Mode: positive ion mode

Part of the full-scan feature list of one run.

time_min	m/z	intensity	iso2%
2.29	440.062	6.4e1	-
2.29	290.988	4.9e1	-
2.29	184.018	4.7e1	-
2.30	403.018	1.2e2	-
2.30	147.939	6.7e1	-
2.30	354.003	6.0e1	-
2.30	231.981	5.0e1	-
2.30	139.039	3.9e1	-
2.31	129.038	8.0e1	-
2.31	502.068	6.6e1	-
2.31	177.056	6.3e1	-
2.31	180.020	5.9e1	-
2.32	186.981	9.0e1	-
2.32	322.212	8.8e1	-
2.32	168.046	6.3e1	-
2.32	393.042	5.2e1	-
2.32	223.060	4.4e1	-
2.33	442.052	9.9e1	-
2.33	667.071	9.9e1	-
2.33	206.066	9.5e1	-
2.33	669.062	5.7e1	-
2.33	371.124	5.6e1	-
2.33	148.060	5.1e1	-
2.33	245.985	4.9e1	-
2.33	262.990	4.8e1	-
2.33	132.011	3.9e1	-
2.33	247.990	1.6e2	-
2.33	386.130	8.0e1	-
2.33	131.011	7.6e1	-
2.33	174.095	7.3e1	-
2.33	520.005	7.1e1	-
2.33	101.042	5.5e1	-
2.33	271.074	4.5e1	-
2.33	263.998	4.2e1	-
2.34	147.051	1.9e2	-
2.34	209.044	7.9e1	-
2.34	262.006	7.1e1	-
2.34	165.060	6.2e1	-
2.34	305.121	5.0e1	-
2.34	180.065	5.0e1	-
2.35	164.069	5.9e1	-
2.35	130.967	4.1e1	-
2.36	137.966	5.3e1	-
2.37	321.096	9.0e1	-
2.39	158.962	1.6e2	-
2.39	382.842	4.3e1	-
2.40	149.933	5.2e1	-
2.40	247.128	4.9e1	-
2.41	182.964	5.6e1	-
2.43	384.842	4.2e1	-
2.44	147.063	6.5e1	-
2.44	532.961	4.3e1	-
2.44	386.111	1.5e2	-
2.44	320.002	6.8e1	-
2.45	387.109	5.9e1	-
2.46	534.963	1.3e2	-
2.46	401.093	5.5e1	-
2.47	382.082	4.1e1	-
2.47	533.971	3.7e1	-
2.49	121.084	1.8e2	-
2.49	131.050	1.3e2	-
2.49	166.467	6.5e1	-
2.49	149.060	5.0e1	-
2.49	401.101	4.5e1	-
2.49	103.054	3.8e1	-
2.50	485.211	1.9e2	-
2.50	239.048	4.3e1	-
2.50	383.091	4.1e1	-
2.50	442.028	3.7e1	-
2.50	524.977	1.2e2	-
2.50	197.044	8.1e1	-
2.50	367.095	6.7e1	-
2.50	178.051	6.0e1	-
2.50	630.149	5.7e1	-
2.50	394.199	5.7e1	-
2.50	513.982	4.8e1	-
2.50	207.059	4.0e1	-
2.50	237.034	3.8e1	-
2.50	465.061	3.7e1	-
2.51	536.966	1.2e2	-
2.51	319.998	7.0e1	-
2.51	237.031	5.2e1	-
2.51	463.962	4.7e1	-
2.52	369.108	1.3e2	-
2.52	224.059	9.1e1	-
2.52	368.087	8.9e1	-
2.52	538.976	6.6e1	-
2.52	291.113	6.5e1	-
2.52	145.050	5.7e1	-
2.52	205.041	4.3e1	-
2.53	142.991	6.4e1	-
2.54	535.968	3.7e1	-
2.56	163.983	6.8e1	-
2.56	434.855	9.2e1	-
2.56	432.859	8.6e1	-
2.56	169.051	5.7e1	-
2.56	387.021	4.1e1	-
2.57	265.996	1.4e2	-
2.57	358.089	1.1e2	-
2.57	384.014	1.0e2	-
